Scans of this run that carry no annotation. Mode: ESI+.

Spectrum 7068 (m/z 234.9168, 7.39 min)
# Mass | Relative
45.0353 | 635
55.0551 | 1271
56.0502 | 1907
57.0564 | 1271
58.0661 | 1271
59.0674 | 1271
70.0607 | 635
71.0511 | 635
78.0346 | 635
80.0474 | 635
81.0489 | 635
83.0372 | 635
84.0816 | 1271
106.0353 | 1271
112.0517 | 1907
123.0593 | 8018
124.0622 | 10000
156.0758 | 1271

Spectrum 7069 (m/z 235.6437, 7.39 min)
# Mass | Relative
70.0654 | 4082
72.0819 | 10000
84.0816 | 5405
98.0652 | 486
123.0608 | 486
129.1043 | 3652

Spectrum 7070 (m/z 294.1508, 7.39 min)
# Mass | Relative
70.0678 | 4956
72.0891 | 2478
74.0641 | 2478
83.0641 | 2478
84.0842 | 10000
98.0972 | 3716
102.0546 | 2478
110.0715 | 9971
112.0428 | 1239
122.0698 | 1239
124.0403 | 1239
127.0415 | 2478
128.0860 | 1239
129.1107 | 3716
132.9344 | 1239
161.0752 | 2478
230.1455 | 4956
258.1497 | 2478

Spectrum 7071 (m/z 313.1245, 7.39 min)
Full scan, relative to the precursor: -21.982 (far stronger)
# Mass | Relative
40.9703 | 5000
42.9309 | 5000
45.0466 | 5000
70.0678 | 5000
74.0447 | 5000
78.9672 | 5000
84.0353 | 5000
88.0369 | 5000
91.0597 | 5000
96.0452 | 5000
109.9197 | 5000
110.0789 | 10000
112.8833 | 5000
149.0289 | 10000
179.0911 | 10000
215.8451 | 10000
274.2163 | 10000
295.1145 | 10000

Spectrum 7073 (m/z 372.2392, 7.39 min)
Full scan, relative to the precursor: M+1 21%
# Mass | Relative
70.0666 | 2111
74.0592 | 1407
84.0842 | 2111
97.0311 | 2111
101.0590 | 704
110.0789 | 704
123.0577 | 10000
129.1075 | 4021
156.0829 | 1407
170.0362 | 1407
218.0081 | 1407
226.1611 | 2815
236.0978 | 1407
244.1355 | 2111
275.1830 | 1407
287.1226 | 1407
355.1248 | 1407
372.2361 | 2111

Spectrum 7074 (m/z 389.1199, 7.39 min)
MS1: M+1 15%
# Mass | Relative
70.0642 | 535
81.0476 | 535
101.0604 | 535
111.0468 | 535
122.0760 | 6143
123.0593 | 535
129.0596 | 802
152.0551 | 10000
268.0517 | 1337

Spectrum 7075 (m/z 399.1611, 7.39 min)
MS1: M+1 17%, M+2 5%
# Mass | Relative
56.0502 | 573
97.0297 | 3794
102.0561 | 3691
136.0637 | 6108
145.0346 | 422
250.1026 | 10000
298.1085 | 1008

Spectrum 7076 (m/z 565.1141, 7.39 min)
# Mass | Relative
97.0339 | 1224
102.0589 | 1837
126.0582 | 1224
136.0686 | 6255
146.1215 | 1224
177.0395 | 1224
211.0264 | 1224
230.0880 | 1837
231.0483 | 1224
250.0981 | 10000
258.0684 | 1224
260.0703 | 1224
264.0995 | 1224
277.0536 | 1837
283.0200 | 1837
333.0780 | 1837
436.1160 | 4111
490.1270 | 3062

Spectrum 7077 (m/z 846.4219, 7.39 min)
# Mass | Relative
77.9080 | 611
156.8775 | 611
158.0591 | 611
215.9504 | 611
223.0083 | 611
280.0323 | 611
281.0469 | 611
292.0468 | 611
310.8003 | 611
324.1311 | 611
355.1540 | 611
371.1253 | 1223
384.9594 | 611
389.0345 | 611
399.0298 | 611
411.3437 | 611
420.9766 | 611
846.4120 | 10000

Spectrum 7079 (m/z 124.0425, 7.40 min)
# Mass | Relative
42.0351 | 10000
78.0347 | 479
79.0398 | 479
80.0500 | 479
81.0553 | 2103
83.0616 | 479

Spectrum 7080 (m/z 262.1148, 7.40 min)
# Mass | Relative
60.0816 | 613
71.0749 | 839
84.0469 | 613
86.0989 | 5781
158.9545 | 2301
166.0666 | 460
166.9588 | 766
184.9729 | 10000
202.9854 | 1521
244.0435 | 766

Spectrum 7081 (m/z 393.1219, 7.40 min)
# Mass | Relative
62.9295 | 2500
68.9606 | 2500
73.0889 | 2500
86.0989 | 2500
102.0420 | 2500
116.8386 | 2500
123.0594 | 2500
127.0464 | 2500
142.0327 | 2500
148.0613 | 2500
149.0257 | 5000
150.0224 | 2500
151.9530 | 2500
156.0426 | 2500
173.1068 | 5000
184.9729 | 10000
202.9875 | 5000
376.2685 | 7500

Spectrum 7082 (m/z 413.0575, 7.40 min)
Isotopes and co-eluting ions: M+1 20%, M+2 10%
# Mass | Relative
55.0333 | 818
70.0655 | 1637
72.0832 | 818
74.9230 | 818
86.1041 | 818
97.0326 | 9453
97.8803 | 818
99.0391 | 818
112.0697 | 818
121.0565 | 818
123.0563 | 10000
129.0534 | 818
137.0673 | 818
137.9704 | 818
255.1510 | 1637
286.1093 | 1637
369.0790 | 1637
379.1801 | 1637

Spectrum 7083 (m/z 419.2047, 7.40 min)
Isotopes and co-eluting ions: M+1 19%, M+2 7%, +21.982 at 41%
# Mass | Relative
57.0713 | 981
60.0501 | 981
64.0391 | 981
70.0667 | 981
71.0927 | 981
85.1029 | 1963
112.0444 | 981
113.0523 | 981
116.0742 | 1963
130.0868 | 1963
149.0257 | 2944
175.1207 | 8433
227.0774 | 1963
245.0875 | 1963
304.1716 | 10000
384.1578 | 1963
401.2033 | 1963
402.1694 | 1963

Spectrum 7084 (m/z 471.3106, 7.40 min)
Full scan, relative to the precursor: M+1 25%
# Mass | Relative
72.0820 | 10000
208.0706 | 548
225.0953 | 913
255.1084 | 913
325.2305 | 548
471.3107 | 4443

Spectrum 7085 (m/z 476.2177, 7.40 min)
# Mass | Relative
72.0820 | 10000
78.0906 | 2500
89.0672 | 2500
97.0935 | 2500
99.0559 | 5000
120.0828 | 2500
123.0610 | 2500
129.1061 | 5000
130.0980 | 2500
133.0934 | 5000
147.0882 | 2500
147.9981 | 2500
156.9146 | 2500
208.1152 | 5000
226.1254 | 5000
262.1439 | 5000
372.2338 | 5000
471.2924 | 7500

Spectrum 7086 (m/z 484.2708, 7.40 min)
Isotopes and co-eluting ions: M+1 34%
# Mass | Relative
45.0316 | 1138
76.8795 | 1138
103.0467 | 1138
111.9596 | 1138
112.0920 | 1138
119.8750 | 1138
133.0366 | 1138
135.0314 | 1138
158.0539 | 1138
183.1311 | 2276
192.7754 | 1138
213.0895 | 1138
227.1198 | 2276
231.0549 | 2276
235.0282 | 1138
255.1128 | 2276
260.8326 | 1138
272.1447 | 10000

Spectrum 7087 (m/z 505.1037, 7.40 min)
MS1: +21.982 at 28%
# Mass | Relative
123.0594 | 639
136.0671 | 639
152.0605 | 10000
272.1354 | 639
364.0903 | 1597
442.9402 | 639
484.2678 | 958
487.2320 | 958

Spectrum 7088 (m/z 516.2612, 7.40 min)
# Mass | Relative
70.0678 | 1463
86.1054 | 1463
86.9538 | 1463
121.1462 | 1463
129.1061 | 1463
129.8561 | 1463
136.0638 | 2927
137.0673 | 1463
152.0639 | 1463
172.8869 | 1463
175.1263 | 4393
190.0010 | 1463
216.0911 | 1463
218.2138 | 1463
348.0892 | 2927
401.2286 | 10000
499.2421 | 2927
505.2515 | 2927

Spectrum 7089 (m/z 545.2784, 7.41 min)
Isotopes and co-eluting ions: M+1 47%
# Mass | Relative
71.9258 | 966
80.1154 | 966
114.9173 | 966
147.1223 | 1931
173.0976 | 966
176.9144 | 966
177.0397 | 966
204.1464 | 1931
223.0799 | 966
231.1853 | 966
246.9546 | 966
260.7055 | 966
268.7496 | 966
278.1310 | 966
301.1985 | 8691
401.2343 | 1931
516.2726 | 1931
545.2771 | 10000

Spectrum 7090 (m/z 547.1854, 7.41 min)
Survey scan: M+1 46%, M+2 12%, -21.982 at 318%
# Mass | Relative
74.9400 | 1235
112.0578 | 2471
124.9185 | 1235
136.0671 | 1235
152.0345 | 1235
180.0197 | 1235
184.0775 | 6177
195.0436 | 1235
197.1039 | 1235
222.7966 | 1235
226.0937 | 1235
231.0314 | 1235
241.9426 | 1235
242.0869 | 2471
301.2107 | 2471
400.1343 | 2471
418.1300 | 2471
547.1887 | 10000

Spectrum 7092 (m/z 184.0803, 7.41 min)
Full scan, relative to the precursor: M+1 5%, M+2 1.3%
# Mass | Relative
45.0353 | 1041
60.0838 | 1377
71.0761 | 2607
86.0989 | 10000
98.9874 | 5776
104.1123 | 995
125.0033 | 8115
166.0666 | 424
184.0833 | 593

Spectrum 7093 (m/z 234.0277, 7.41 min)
# Mass | Relative
56.0503 | 1355
58.0672 | 507
80.0513 | 983
84.0470 | 1514
86.0989 | 1245
98.9874 | 708
106.0340 | 587
111.0470 | 492
123.0579 | 10000
125.0018 | 1008
155.0733 | 479

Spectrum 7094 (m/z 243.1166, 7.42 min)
# Mass | Relative
43.0166 | 750
46.0110 | 750
53.0354 | 750
56.0482 | 750
58.0683 | 750
64.9228 | 750
69.0365 | 1500
70.0667 | 750
74.0255 | 750
80.0387 | 750
83.0604 | 750
84.0508 | 1500
84.9137 | 750
85.0757 | 1500
86.0324 | 750
112.0206 | 1500
121.0689 | 1500
123.0579 | 10000

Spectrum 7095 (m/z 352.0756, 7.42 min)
# Mass | Relative
56.0513 | 1530
72.0844 | 1530
74.0618 | 10000
84.0470 | 1530
102.0548 | 2295
112.0875 | 1530
115.0831 | 1530
116.0803 | 1530
138.0712 | 1530
144.0700 | 2295
152.0622 | 1530
175.1263 | 1530
177.9703 | 1530
186.0276 | 1530
209.0997 | 1530
214.0199 | 1530
218.8662 | 1530
222.1280 | 2295

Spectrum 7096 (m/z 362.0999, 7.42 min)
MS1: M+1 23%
# Mass | Relative
150.0827 | 10000

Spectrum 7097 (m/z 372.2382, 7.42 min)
# Mass | Relative
46.0673 | 5000
67.9687 | 2500
70.0714 | 5000
72.0820 | 2500
74.0618 | 2500
78.9911 | 2500
84.0830 | 7500
101.0620 | 5000
110.0717 | 5000
123.0610 | 5000
129.1061 | 10000
141.1097 | 5000
142.0311 | 5000
147.0848 | 5000
150.0827 | 7500
226.1635 | 7500
244.1380 | 10000
275.1833 | 5000

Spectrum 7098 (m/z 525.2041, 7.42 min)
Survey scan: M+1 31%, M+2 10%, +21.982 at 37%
# Mass | Relative
120.0520 | 10000
136.0704 | 7500
138.8832 | 2500
151.0121 | 2500
171.0770 | 2500
174.9274 | 2500
181.0715 | 2500
186.0314 | 2500
189.9642 | 2500
196.1698 | 2500
214.0795 | 5000
218.0478 | 2500
224.0655 | 2500
233.0674 | 2500
343.1252 | 5000
370.0733 | 5000
410.0341 | 5000
428.0597 | 5000

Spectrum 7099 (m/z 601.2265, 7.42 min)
# Mass | Relative
41.9932 | 676
106.8445 | 676
107.9587 | 676
114.0602 | 1353
156.1498 | 676
178.0809 | 1353
195.1123 | 676
200.0767 | 676
200.9423 | 676
206.0484 | 676
213.1326 | 2029
214.8081 | 676
241.0843 | 676
310.1915 | 1353
407.2500 | 10000
426.9961 | 1353
472.1502 | 1353
504.3043 | 2029

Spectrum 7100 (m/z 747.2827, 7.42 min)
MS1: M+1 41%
# Mass | Relative
180.0933 | 10000
366.1635 | 422
407.2472 | 422
444.0501 | 1833
601.3624 | 633
606.0931 | 422
672.8405 | 422

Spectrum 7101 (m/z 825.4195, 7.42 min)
# Mass | Relative
72.9136 | 3333
86.1002 | 3333
136.0819 | 3333
140.8844 | 3333
149.0892 | 3333
151.9877 | 3333
157.8808 | 3333
180.0952 | 10000
189.8751 | 3333
221.1091 | 3333
229.0959 | 3333
231.7733 | 3333
254.8795 | 3333
264.9525 | 3333
274.1538 | 3333
404.2860 | 6665
444.0413 | 6665
690.8622 | 6665

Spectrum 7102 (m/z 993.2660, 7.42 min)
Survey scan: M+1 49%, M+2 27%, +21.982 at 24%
# Mass | Relative
96.0357 | 859
148.0511 | 429
156.0216 | 429
186.1004 | 429
266.9716 | 429
290.0691 | 429
297.2942 | 429
353.0335 | 429
358.2679 | 429
385.0399 | 429
444.1183 | 859
464.1440 | 859
566.2148 | 1288
646.2097 | 1288
825.4187 | 859
858.2294 | 859
864.2137 | 859
993.2787 | 10000

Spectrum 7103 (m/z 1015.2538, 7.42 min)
# Mass | Relative
70.0502 | 1758
77.9515 | 3516
136.0770 | 5273
201.1276 | 1758
204.0943 | 1758
276.1564 | 1758
302.0039 | 1758
389.2069 | 1758
458.1714 | 1758
479.4461 | 1758
495.6657 | 1758
496.9118 | 1758
510.2995 | 1758
557.8290 | 1758
566.2048 | 1758
570.5370 | 1758
993.2876 | 10000
1015.2662 | 5273

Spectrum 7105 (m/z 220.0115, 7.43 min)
# Mass | Relative
44.0561 | 10000
79.0260 | 5000
80.0966 | 5000
82.0529 | 5000
110.0540 | 5000
112.0236 | 5000
128.0559 | 5000
130.0451 | 5000
136.0983 | 5000
136.9291 | 5000
143.0159 | 5000
147.9109 | 5000
149.1956 | 5000
160.1101 | 5000
169.1524 | 5000
174.0678 | 5000
177.1481 | 5000
185.1373 | 5000

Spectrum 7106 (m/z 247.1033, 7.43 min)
# Mass | Relative
84.0444 | 652
136.0655 | 10000
148.0648 | 870

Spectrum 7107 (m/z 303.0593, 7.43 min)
# Mass | Relative
69.0376 | 2500
74.0581 | 2500
77.1113 | 2500
80.1003 | 2500
81.0401 | 2500
83.0386 | 2500
84.0457 | 2500
91.9929 | 2500
97.0326 | 5000
99.0517 | 2500
100.9899 | 2500
104.1137 | 2500
116.0621 | 2500
119.0363 | 2500
136.0638 | 10000
169.0537 | 5000
212.1162 | 5000
240.1099 | 5000

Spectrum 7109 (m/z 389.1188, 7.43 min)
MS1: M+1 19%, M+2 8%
# Mass | Relative
70.0655 | 463
72.0903 | 463
81.0477 | 463
97.0312 | 1158
101.0648 | 463
122.0746 | 3950
123.0579 | 5942
129.0566 | 695
134.0973 | 463
152.0570 | 10000
170.0675 | 695
220.0571 | 463
240.0642 | 463
268.0474 | 1506

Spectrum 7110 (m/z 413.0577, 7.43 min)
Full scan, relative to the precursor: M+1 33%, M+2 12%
# Mass | Relative
41.0199 | 791
72.0832 | 791
88.0199 | 791
97.0312 | 9097
102.0888 | 791
122.0730 | 2373
123.0610 | 10000
131.0535 | 791
134.0989 | 791
136.0376 | 791
151.0604 | 791
152.0605 | 2373
158.9404 | 791
162.0185 | 791
169.8605 | 791
183.0360 | 791
184.0585 | 791
291.0752 | 1582

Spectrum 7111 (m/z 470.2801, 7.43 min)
# Mass | Relative
76.0205 | 1608
84.0830 | 10000
97.0298 | 1071
110.0599 | 1608
130.0531 | 1071
142.0327 | 1071
145.0635 | 1071
162.0257 | 1071
179.0556 | 1071
208.0686 | 6226
214.0219 | 1071
238.0802 | 3738
256.0925 | 3074
269.0676 | 1608
274.1096 | 1608
386.1133 | 5815
434.1524 | 1608
470.2831 | 4707

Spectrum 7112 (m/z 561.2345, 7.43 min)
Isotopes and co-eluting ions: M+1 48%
# Mass | Relative
42.0023 | 1803
44.9684 | 1803
51.0504 | 1803
52.9403 | 3606
74.9984 | 1803
75.1031 | 1803
84.0830 | 1803
86.0584 | 1803
186.0582 | 1803
187.8645 | 1803
190.0611 | 1803
208.0707 | 1803
256.0902 | 3606
295.0883 | 3606
298.1137 | 3606
318.1426 | 10000
470.2770 | 3606
543.1035 | 3606

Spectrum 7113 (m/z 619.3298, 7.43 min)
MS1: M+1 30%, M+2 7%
# Mass | Relative
41.0397 | 204
84.0830 | 613
104.8651 | 204
129.0725 | 204
134.1689 | 204
163.8249 | 204
180.9864 | 204
198.1847 | 204
225.7790 | 204
239.1614 | 204
240.1600 | 204
250.0806 | 204
257.1641 | 204
287.2110 | 204
405.1143 | 409
491.2233 | 409
514.2787 | 409
619.3259 | 10000

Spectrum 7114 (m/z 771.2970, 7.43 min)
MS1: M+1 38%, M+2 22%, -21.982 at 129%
# Mass | Relative
52.9137 | 252
70.0608 | 252
73.0049 | 252
129.1045 | 252
155.1714 | 252
156.0830 | 252
173.9214 | 252
177.0827 | 252
187.0775 | 252
189.2095 | 252
336.8156 | 252
386.0663 | 252
405.3548 | 252
405.8303 | 252
427.0222 | 252
443.9850 | 252
619.3259 | 1256
771.2988 | 10000

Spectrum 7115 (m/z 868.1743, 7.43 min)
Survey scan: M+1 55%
# Mass | Relative
54.0081 | 1050
61.9511 | 1050
70.0679 | 1050
116.0182 | 1050
250.9058 | 1050
254.0657 | 1050
259.0833 | 3149
261.9937 | 1050
286.1711 | 1050
318.2278 | 1050
325.1899 | 1050
329.9821 | 1050
330.3728 | 1050
361.1572 | 5249
459.1345 | 2100
592.1513 | 2100
771.3027 | 8677
868.1720 | 10000

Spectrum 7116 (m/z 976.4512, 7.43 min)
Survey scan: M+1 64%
# Mass | Relative
206.9168 | 910
238.9636 | 455
272.2119 | 455
279.0904 | 455
288.1120 | 455
307.3466 | 455
349.3463 | 455
361.1385 | 455
366.1554 | 455
378.9968 | 455
389.1902 | 455
406.9012 | 455
445.2296 | 455
445.4905 | 455
451.2428 | 455
790.9888 | 910
868.1844 | 910
976.4619 | 10000

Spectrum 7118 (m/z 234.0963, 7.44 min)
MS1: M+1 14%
# Mass | Relative
56.0513 | 514
80.0512 | 449
83.0411 | 504
84.0456 | 1160
106.0311 | 476
123.0609 | 10000

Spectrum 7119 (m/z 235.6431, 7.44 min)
# Mass | Relative
42.0360 | 404
56.0513 | 538
70.0678 | 4912
72.0819 | 9829
80.0500 | 538
84.0817 | 10000
85.0886 | 404
98.0639 | 404
123.0594 | 4106
129.1028 | 3428
130.0579 | 404

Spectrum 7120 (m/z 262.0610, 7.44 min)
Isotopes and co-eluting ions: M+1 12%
# Mass | Relative
60.0827 | 486
71.0749 | 790
86.1001 | 3726
158.9544 | 718
184.9728 | 10000
202.9834 | 621

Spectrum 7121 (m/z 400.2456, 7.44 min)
# Mass | Relative
70.0655 | 1251
71.0749 | 834
86.1001 | 834
97.0298 | 5957
98.0346 | 2085
102.0590 | 3713
103.0695 | 834
127.0907 | 1251
136.0654 | 8711
137.0672 | 4021
155.0890 | 1251
184.9785 | 1669
229.1426 | 1669
250.1027 | 4329
251.1061 | 10000
299.1093 | 2085
329.2063 | 1669
383.2052 | 1251

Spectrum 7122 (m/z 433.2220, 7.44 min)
# Mass | Relative
61.0122 | 923
68.9162 | 923
70.0702 | 923
97.0270 | 923
102.0575 | 1846
127.0875 | 1846
158.0963 | 1846
175.1225 | 3691
216.1137 | 1846
250.0960 | 2769
251.1016 | 1846
304.1715 | 2769
329.1961 | 1846
398.1827 | 1846
400.2466 | 3691
415.1923 | 1846
416.1895 | 1846
433.2273 | 10000

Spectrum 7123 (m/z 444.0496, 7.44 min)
# Mass | Relative
97.0298 | 594
152.0604 | 10000

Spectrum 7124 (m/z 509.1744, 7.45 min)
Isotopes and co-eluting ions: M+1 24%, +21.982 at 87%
# Mass | Relative
59.0642 | 1772
84.0456 | 3545
97.0312 | 3545
100.8501 | 1772
145.0634 | 1772
152.0638 | 5317
174.0807 | 10000
179.0517 | 5317
184.0755 | 3545
233.0651 | 7090
247.1002 | 3545
261.8571 | 3545
264.1226 | 3545
271.1809 | 3545
308.1083 | 7090
344.1124 | 7090
362.1218 | 3545
364.0687 | 3545

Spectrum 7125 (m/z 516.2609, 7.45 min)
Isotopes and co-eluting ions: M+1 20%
# Mass | Relative
51.9774 | 713
70.0702 | 713
79.9570 | 713
92.0508 | 713
117.0802 | 713
151.0759 | 713
156.0356 | 713
164.8174 | 713
175.1262 | 1426
194.8492 | 713
195.9513 | 713
204.0961 | 713
216.1013 | 713
238.2796 | 713
308.1058 | 1426
387.2185 | 1426
401.2341 | 10000
516.2595 | 8218

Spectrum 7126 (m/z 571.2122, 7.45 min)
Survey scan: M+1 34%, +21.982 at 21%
# Mass | Relative
295.1026 | 10000

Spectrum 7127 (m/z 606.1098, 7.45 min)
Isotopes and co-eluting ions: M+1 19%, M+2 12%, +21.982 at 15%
# Mass | Relative
152.0621 | 10000
444.0469 | 4250

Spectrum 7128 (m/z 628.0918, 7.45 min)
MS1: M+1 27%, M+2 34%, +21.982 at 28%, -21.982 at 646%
# Mass | Relative
152.0604 | 5337
174.0436 | 5181
198.9728 | 725
199.8579 | 725
200.9382 | 1450
202.2092 | 725
222.8469 | 725
224.0359 | 725
242.1808 | 725
243.0345 | 725
245.0544 | 725
296.9669 | 3628
314.9818 | 7305
418.0781 | 1450
444.0558 | 6201
466.0349 | 10000
596.2001 | 1450
606.1447 | 1450

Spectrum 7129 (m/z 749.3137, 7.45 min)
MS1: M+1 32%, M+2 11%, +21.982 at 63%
# Mass | Relative
138.0579 | 1904
168.0720 | 2856
180.0988 | 1904
181.0979 | 952
186.0888 | 952
200.9402 | 952
204.0921 | 7256
213.0894 | 952
231.8095 | 952
366.1579 | 10000
386.0523 | 1904
425.2031 | 1904
446.0541 | 1904
466.0440 | 1904
528.2098 | 9614
587.2537 | 2856
731.2902 | 1904
732.6286 | 1904

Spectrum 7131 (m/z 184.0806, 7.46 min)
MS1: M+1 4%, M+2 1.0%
# Mass | Relative
45.0353 | 898
60.0827 | 1093
71.0749 | 2820
80.9756 | 418
86.0988 | 9556
98.9873 | 5879
104.1094 | 844
125.0048 | 10000
166.0701 | 401

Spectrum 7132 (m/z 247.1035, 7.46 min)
# Mass | Relative
84.0469 | 441
86.1001 | 1796
98.9873 | 405
125.0033 | 1334
136.0654 | 10000
148.0647 | 906

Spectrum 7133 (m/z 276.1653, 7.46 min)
# Mass | Relative
56.0492 | 2064
57.0585 | 1032
58.0650 | 4128
70.0290 | 2064
74.0037 | 1032
82.0694 | 1032
84.0817 | 10000
85.0678 | 1032
102.0547 | 2064
130.0915 | 5161
136.0687 | 8945
136.9323 | 4128
149.1114 | 2064
156.0689 | 2064
167.1222 | 3096
213.1284 | 2064
218.9534 | 2064
234.1907 | 2064

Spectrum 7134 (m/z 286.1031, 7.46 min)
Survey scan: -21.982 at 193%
# Mass | Relative
64.0054 | 2500
70.0655 | 10000
72.0748 | 2500
84.0495 | 7500
84.9966 | 2500
86.1001 | 10000
102.0561 | 2500
108.0565 | 2500
112.0919 | 2500
117.9547 | 2500
119.9642 | 2500
127.0321 | 2500
136.0670 | 5000
149.9242 | 5000
176.0630 | 5000
177.8446 | 5000
185.0454 | 5000
209.0061 | 7500

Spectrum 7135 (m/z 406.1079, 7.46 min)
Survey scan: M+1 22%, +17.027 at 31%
# Mass | Relative
41.0226 | 3333
58.0736 | 3333
64.0762 | 3333
66.0898 | 3333
69.9467 | 3333
70.0643 | 6665
71.9126 | 3333
90.9860 | 3333
107.0479 | 3333
112.0503 | 3333
122.0217 | 3333
123.0796 | 3333
156.0478 | 6665
181.0695 | 10000
217.1252 | 6665
331.0755 | 10000
399.3137 | 6665
406.1133 | 6665

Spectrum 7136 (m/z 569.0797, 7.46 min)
# Mass | Relative
44.9401 | 714
70.0655 | 714
108.8820 | 714
119.1237 | 714
123.9574 | 714
127.0765 | 714
134.9529 | 714
136.0621 | 5938
177.0321 | 2142
178.0395 | 714
184.0717 | 714
243.0499 | 1428
348.0838 | 2142
421.1095 | 1428
422.1108 | 1428
428.0391 | 10000
476.1128 | 1428
551.1669 | 2142

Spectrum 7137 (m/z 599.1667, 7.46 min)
# Mass | Relative
141.1764 | 3333
142.0745 | 3333
144.8756 | 3333
151.9807 | 3333
159.8469 | 3333
177.0433 | 3333
178.1990 | 3333
191.9508 | 3333
196.7745 | 3333
214.8553 | 3333
217.1355 | 3333
228.2309 | 3333
231.0420 | 3333
235.0238 | 3333
239.9617 | 6665
428.0623 | 6665
470.1183 | 10000
484.3140 | 6665

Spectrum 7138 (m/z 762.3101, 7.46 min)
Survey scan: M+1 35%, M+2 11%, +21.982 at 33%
# Mass | Relative
106.0513 | 574
126.0567 | 1732
186.0849 | 1167
204.0961 | 4092
231.1040 | 574
274.1118 | 766
292.1166 | 574
309.1353 | 10000
366.1606 | 574
471.2037 | 766
657.2524 | 766

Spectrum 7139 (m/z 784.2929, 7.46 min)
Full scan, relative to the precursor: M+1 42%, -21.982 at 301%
# Mass | Relative
70.0690 | 499
152.0881 | 249
165.9561 | 249
204.0921 | 998
209.1667 | 249
248.0710 | 249
254.7515 | 249
258.2176 | 249
260.9097 | 249
264.0997 | 249
266.1523 | 249
272.2141 | 249
309.1428 | 1752
386.7153 | 499
451.1859 | 499
493.1873 | 2661
762.3902 | 748
784.2912 | 10000

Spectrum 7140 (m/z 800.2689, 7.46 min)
# Mass | Relative
84.9370 | 3032
147.8544 | 1516
149.8175 | 1516
155.0820 | 1516
165.9814 | 1516
186.9563 | 1516
217.1293 | 3032
218.9077 | 1516
226.7598 | 1516
235.1962 | 1516
237.1075 | 1516
288.1834 | 1516
305.1576 | 1516
493.1780 | 4548
509.1537 | 7583
784.2873 | 10000
784.4880 | 4548
800.2684 | 7544

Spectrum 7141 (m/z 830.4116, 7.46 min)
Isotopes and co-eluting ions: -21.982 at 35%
# Mass | Relative
176.0723 | 2228
202.1193 | 1114
202.9673 | 1114
258.0595 | 1114
285.1472 | 1114
289.0215 | 1114
306.0421 | 1114
307.1667 | 1114
308.3649 | 1114
312.8131 | 1114
350.1898 | 1114
353.3714 | 1114
356.1534 | 1114
453.2899 | 2228
645.5271 | 2228
683.3541 | 3342
730.3936 | 2228
830.4000 | 10000

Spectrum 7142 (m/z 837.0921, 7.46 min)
# Mass | Relative
108.9862 | 823
121.8820 | 823
127.0495 | 823
136.0785 | 823
172.8295 | 823
176.8302 | 823
184.0793 | 823
198.9074 | 823
240.9555 | 823
251.1261 | 1647
348.0760 | 10000
410.2103 | 1647
479.0151 | 1647
683.9971 | 1647
696.0688 | 1647
732.9063 | 1647
830.4163 | 1647
837.0916 | 6372

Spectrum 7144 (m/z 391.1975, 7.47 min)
# Mass | Relative
42.0469 | 870
43.0563 | 870
70.0655 | 2610
71.0903 | 870
77.9615 | 870
84.0895 | 870
90.9177 | 870
106.0413 | 870
129.0741 | 870
130.0884 | 1740
144.0598 | 870
147.1240 | 870
149.0274 | 10000
154.0547 | 1740
159.8559 | 870
164.0480 | 870
175.1282 | 870
373.1917 | 1740

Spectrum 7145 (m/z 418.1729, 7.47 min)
# Mass | Relative
70.0526 | 5000
75.0605 | 5000
83.0629 | 5000
84.0779 | 5000
86.0937 | 5000
89.0474 | 5000
103.0553 | 5000
109.9258 | 5000
110.0790 | 5000
120.0443 | 5000
124.0624 | 5000
127.0924 | 5000
129.0662 | 5000
141.0596 | 10000
142.0294 | 5000
149.0274 | 10000
155.9812 | 5000
156.0918 | 5000

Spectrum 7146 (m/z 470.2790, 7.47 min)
# Mass | Relative
84.0843 | 10000
130.0547 | 1101
170.0345 | 1101
179.0556 | 1101
208.0646 | 3047
220.0613 | 826
226.0874 | 1101
238.0781 | 2805
245.0611 | 826
251.1018 | 826
256.0880 | 2142
269.0608 | 826
274.1073 | 1376
291.0704 | 1716
386.1189 | 3591
416.1295 | 826
434.1495 | 826
470.2802 | 5630

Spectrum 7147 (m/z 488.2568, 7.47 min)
# Mass | Relative
84.0817 | 4019
102.0562 | 4019
116.0727 | 2009
126.0567 | 2009
129.1061 | 2009
130.0531 | 2009
147.1172 | 4019
208.0687 | 4019
211.0777 | 4019
227.1114 | 4019
238.0781 | 4019
258.1590 | 4019
347.0465 | 4019
373.2161 | 6030
445.4728 | 4019
470.2771 | 6030
471.2315 | 4019
488.2595 | 10000

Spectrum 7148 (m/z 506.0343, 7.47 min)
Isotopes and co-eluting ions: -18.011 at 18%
# Mass | Relative
70.0667 | 1454
97.0285 | 727
101.9753 | 727
113.0075 | 727
121.8635 | 727
127.0971 | 727
129.0981 | 727
136.0655 | 10000
141.0012 | 727
152.0605 | 1454
153.0673 | 727
164.0048 | 727
169.1030 | 727
180.9940 | 727
187.0814 | 727
189.2405 | 727
195.0475 | 727
209.8503 | 727

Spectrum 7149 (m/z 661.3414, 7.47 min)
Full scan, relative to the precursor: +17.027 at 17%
# Mass | Relative
56.0314 | 2009
84.0470 | 2009
110.0009 | 2009
110.9196 | 2009
123.0594 | 2009
129.1045 | 2009
136.0639 | 4019
186.9584 | 2009
220.9587 | 2009
230.2503 | 2009
236.8026 | 2009
240.1077 | 2009
248.0225 | 2009
258.1206 | 2009
259.1196 | 2009
339.7079 | 4019
415.0465 | 4019
661.3449 | 10000

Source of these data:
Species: Homo sapiens
Instrument: ABI Sciex 6600 TripleTOF
Study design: Untargeted metabolomics of MCF-7 breast cancer cells comparing control cells with YEATS4 knockdown cells. The study tests how this histone crotonylation reader affects fatty acid metabolism. Pooled QC samples were also run.
Preparation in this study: Cells extracted with acetonitrile:methanol:water 2:2:1 with labeled internal standards, homogenized, sonicated, dried, reconstituted in 50% acetonitrile; HILIC (BEH Amide) UPLC with TripleTOF 6600 IDA, positive mode.
Genotype: wild type
Material: breast cancer cells
Strain: MCF-7
Sample: chromatography: Reversed phase; ACQUITY UPLC BEH Amide (100 x 2.1mm,1.7um)
Project: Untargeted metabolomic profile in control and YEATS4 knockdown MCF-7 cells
